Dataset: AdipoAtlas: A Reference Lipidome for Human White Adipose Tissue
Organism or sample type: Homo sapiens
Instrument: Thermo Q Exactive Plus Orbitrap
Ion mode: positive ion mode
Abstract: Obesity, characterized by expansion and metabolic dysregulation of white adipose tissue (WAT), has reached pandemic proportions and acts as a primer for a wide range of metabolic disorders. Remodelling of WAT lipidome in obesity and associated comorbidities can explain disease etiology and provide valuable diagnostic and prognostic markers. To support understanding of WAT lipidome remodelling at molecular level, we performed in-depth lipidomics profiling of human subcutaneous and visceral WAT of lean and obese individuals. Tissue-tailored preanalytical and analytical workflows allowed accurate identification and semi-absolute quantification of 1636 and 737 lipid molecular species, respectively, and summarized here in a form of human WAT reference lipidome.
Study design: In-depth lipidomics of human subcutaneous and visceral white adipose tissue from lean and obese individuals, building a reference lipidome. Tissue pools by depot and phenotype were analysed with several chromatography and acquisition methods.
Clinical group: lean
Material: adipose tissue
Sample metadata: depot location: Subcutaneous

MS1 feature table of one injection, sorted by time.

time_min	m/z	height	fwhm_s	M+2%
26.39	927.777	6.9e5	11	-
26.47	177.055	3.1e6	7	-
26.47	103.956	7.0e5	36	-
26.49	880.832	5.5e5	13	-
26.51	158.154	8.7e5	114	-
26.54	158.964	1.0e6	16	-
26.55	214.095	1.7e6	9	-
26.56	223.096	1.6e6	3	-
26.56	121.123	1.8e6	15	-
26.58	223.096	1.5e6	2	-
26.59	102.128	6.0e5	43	-
26.62	141.000	5.5e6	2	-
26.62	223.096	1.5e6	3	-
26.65	125.986	9.6e5	27	-
26.67	215.089	1.7e6	32	-
26.68	177.055	3.1e6	6	-
26.68	214.095	1.4e6	8	-
26.69	145.017	9.9e5	68	-
26.69	223.096	1.6e6	10	-
26.69	125.986	9.5e5	11	-
26.70	141.000	5.7e6	7	-
26.73	226.951	4.6e6	32	-
26.73	146.980	2.1e6	26	-
26.75	159.011	3.2e6	88	-
26.78	177.055	3.1e6	7	-
26.80	141.000	5.2e6	3	-
26.83	146.980	2.0e6	4	-
26.87	141.000	5.6e6	5	-
26.88	223.096	1.6e6	6	-
26.88	216.922	9.8e5	4	-
26.89	214.095	1.5e6	11	-
26.90	177.055	3.1e6	6	-
26.90	214.085	2.1e6	15	-
26.90	125.986	9.7e5	7	-
26.92	121.123	2.0e6	8	-
26.94	114.092	1.5e6	8	-
26.94	164.013	9.0e5	36	-
26.98	102.092	4.2e6	7	-
26.99	177.055	3.0e6	3	-
27.01	177.055	3.0e6	5	-
27.02	159.011	3.2e6	42	-
27.05	146.980	2.1e6	13	-
27.06	200.074	6.3e5	87	-
27.07	121.123	1.9e6	6	-
27.07	226.951	4.3e6	9	-
27.07	214.084	1.8e6	5	-
27.09	177.055	3.0e6	3	-
27.09	163.028	5.9e5	114	-
27.11	146.980	2.0e6	2	-
27.13	102.128	5.7e5	21	-
27.14	103.956	7.3e5	10	-
27.14	121.123	1.6e6	5	-
27.15	223.096	1.6e6	10	-
27.17	177.055	3.1e6	6	-
27.18	141.000	5.6e6	5	-
27.18	215.087	9.8e5	40	-
27.20	146.980	2.1e6	12	-
27.20	218.084	7.0e5	27	-
27.20	119.086	5.0e5	130	-
27.21	141.000	5.5e6	4	-
27.24	149.023	2.8e6	62	-
27.25	177.055	3.1e6	13	-
27.25	223.096	1.5e6	10	-
27.26	214.096	1.7e6	4	-
27.27	216.923	1.0e6	4	-
27.27	591.496	7.9e5	109	-
27.28	121.123	1.8e6	9	-
27.31	102.092	3.2e6	10	-
27.31	338.342	8.1e5	165	-
27.32	216.923	1.0e6	3	-
27.35	141.000	5.3e6	2	-
27.35	125.986	1.1e6	24	-
27.36	214.095	1.8e6	13	-
27.39	114.092	1.7e6	36	-
27.41	158.154	9.1e5	55	-
27.42	236.071	3.5e6	111	6
27.42	214.084	2.0e6	17	-
27.42	159.030	1.3e6	22	-
27.42	160.023	8.6e5	46	-
27.43	102.092	2.7e6	4	-
27.44	121.123	2.0e6	11	-
27.44	223.096	1.6e6	5	-
27.44	158.964	1.2e6	51	-
27.44	362.926	1.1e6	121	-
27.44	216.923	1.0e6	8	-
27.44	498.901	6.2e5	119	-
27.44	566.889	5.4e5	7	-
27.45	226.951	5.2e6	20	2
27.45	430.914	1.1e6	127	-
27.46	164.013	1.3e6	3	-
27.46	223.096	1.5e6	4	-
27.48	105.954	8.7e5	3	-
27.48	102.128	7.0e5	16	-
27.48	492.884	5.2e5	8	-
27.49	141.000	5.4e6	11	-
27.49	103.956	2.7e6	3	-
27.49	252.045	1.6e6	8	-
27.49	214.084	1.6e6	7	-
27.49	424.897	8.0e5	7	-
27.49	272.944	6.2e5	8	22
